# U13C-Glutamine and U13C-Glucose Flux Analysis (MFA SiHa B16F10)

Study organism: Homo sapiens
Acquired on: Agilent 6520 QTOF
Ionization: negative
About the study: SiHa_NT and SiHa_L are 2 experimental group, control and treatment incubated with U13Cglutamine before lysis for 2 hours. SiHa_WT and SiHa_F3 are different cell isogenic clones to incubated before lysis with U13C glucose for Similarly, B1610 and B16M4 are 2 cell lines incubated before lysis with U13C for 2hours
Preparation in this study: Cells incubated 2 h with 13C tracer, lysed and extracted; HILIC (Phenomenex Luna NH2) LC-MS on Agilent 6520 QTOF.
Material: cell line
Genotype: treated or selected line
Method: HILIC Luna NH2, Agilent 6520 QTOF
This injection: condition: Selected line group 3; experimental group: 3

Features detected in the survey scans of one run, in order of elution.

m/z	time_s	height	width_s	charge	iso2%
235.181	1943	1.6e3	55	-	-
272.102	1943	1.4e3	24	-	-
476.840	1944	1.7e3	60	-	-
500.838	1946	1.3e3	28	-	-
254.907	1946	1.2e3	24	-	-
318.888	1948	1.8e3	82	-	-
196.996	1948	1.1e3	14	-	-
249.033	1950	2.7e3	44	-	-
327.028	1951	1.1e3	58	-	-
297.032	1954	1.2e3	16	-	-
210.925	1956	3.2e3	13	1	-
380.906	1956	1.4e3	24	-	-
263.104	1956	1.3e3	12	-	-
291.100	1956	1.3e3	24	-	-
261.058	1957	1.2e3	35	-	-
534.812	1959	1.3e3	14	-	-
754.574	1960	3.1e3	121	-	-
330.991	1961	1.4e3	38	-	-
176.924	1961	1.2e3	13	-	-
288.909	1965	1.2e3	11	-	-
325.033	1968	1.9e3	11	-	-
465.168	1969	1.5e3	9	-	-
290.061	1970	1.2e3	37	-	-
312.987	1972	1.8e3	47	-	-
272.882	1973	1.2e3	80	-	-
439.873	1973	1.2e3	16	-	-
345.014	1974	1.3e3	32	-	-
332.270	1974	1.2e3	38	-	-
211.076	1976	2.2e3	29	-	-
176.928	1976	1.1e3	13	-	-
982.999	1978	1.5e3	156	-	-
755.578	1979	1.8e3	111	-	-
873.647	1980	1.3e3	136	-	-
209.068	1981	1.3e3	27	-	-
288.909	1983	1.2e3	21	-	-
578.818	1984	1.1e3	39	-	-
318.147	1985	1.3e3	37	-	-
345.013	1985	1.1e3	43	-	-
443.133	1985	1.1e3	17	-	-
742.542	1986	1.1e3	50	-	-
312.986	1988	1.9e3	96	-	-
297.029	1989	1.3e3	28	-	-
465.154	1990	1.3e3	17	-	-
272.104	1990	1.2e3	66	-	-
370.871	1992	1.2e3	13	-	-
380.905	1993	1.6e3	43	1	-
325.030	1995	2.0e3	60	-	-
406.162	1995	1.3e3	27	-	-
291.100	1997	1.4e3	29	-	-
120.036	1998	1.1e3	28	-	-
257.928	2001	1.4e3	11	-	-
137.936	2002	1.3e3	145	-	-
254.905	2002	1.2e3	60	-	-
194.935	2004	3.5e3	40	-	-
194.906	2004	3.4e3	46	-	-
270.885	2006	1.6e3	10	-	-
443.133	2006	1.4e3	18	-	-
249.032	2007	2.4e3	35	-	-
196.994	2009	1.1e3	69	-	-
209.070	2010	1.3e3	23	-	-
233.046	2011	2.2e3	93	-	-
286.102	2012	1.1e3	68	-	-
272.884	2013	1.3e3	27	-	-
465.170	2013	1.3e3	7	-	-
334.143	2016	1.3e3	38	-	-
389.308	2017	1.5e3	53	-	-
318.147	2017	1.2e3	8	-	-
291.094	2018	1.3e3	9	-	-
330.993	2018	1.2e3	11	-	-
272.101	2019	1.1e3	10	-	-
465.154	2022	1.3e3	5	-	-
334.145	2023	1.1e3	21	-	-
194.935	2026	2.7e3	10	-	-
439.876	2027	1.3e3	60	-	-
330.915	2030	1.1e3	21	-	-
311.905	2032	1.1e3	23	-	-
195.034	2033	1.5e3	26	-	-
261.060	2035	1.2e3	11	-	-
272.881	2038	1.2e3	32	-	-
263.102	2038	1.1e3	9	-	-
233.048	2040	1.9e3	15	-	-
270.881	2042	2.0e3	284	-	-
138.938	2043	1.2e3	23	-	-
330.913	2043	1.1e3	15	-	-
202.054	2044	1.2e3	112	-	-
194.905	2045	3.5e3	31	-	-
233.045	2045	1.7e3	8	-	-
157.123	2045	1.7e3	25	-	-
820.579	2046	1.1e3	124	-	-
249.033	2050	2.2e3	27	-	-
259.921	2050	1.5e3	140	-	-
353.139	2050	1.1e3	15	-	-
334.143	2053	1.3e3	18	-	-
294.894	2053	1.1e3	7	-	-
318.890	2055	1.5e3	16	-	-
194.935	2057	3.1e3	19	-	-
275.107	2057	2.6e3	129	-	-
326.031	2058	1.6e3	8	-	-
435.082	2058	1.3e3	7	-	-
293.894	2059	1.4e3	8	-	-
192.904	2061	1.6e3	40	-	-
330.917	2061	1.2e3	13	-	-
345.096	2061	1.2e3	7	-	-
249.031	2062	2.3e3	17	-	-
820.585	2064	1.6e3	39	-	-
409.240	2065	1.3e3	37	-	-
192.068	2065	1.2e3	6	-	-
249.034	2066	2.5e3	27	-	-
263.103	2067	1.1e3	18	-	-
330.994	2069	1.1e3	7	-	-
194.936	2070	2.8e3	15	-	-
599.237	2071	1.3e3	20	-	-
297.029	2071	1.2e3	49	-	-
330.913	2073	1.1e3	8	-	-
157.121	2074	1.2e3	5	-	-
819.601	2075	1.1e3	35	-	-
291.100	2081	1.1e3	8	-	-
275.106	2084	2.4e3	12	-	-
783.657	2094	1.2e3	10	-	-
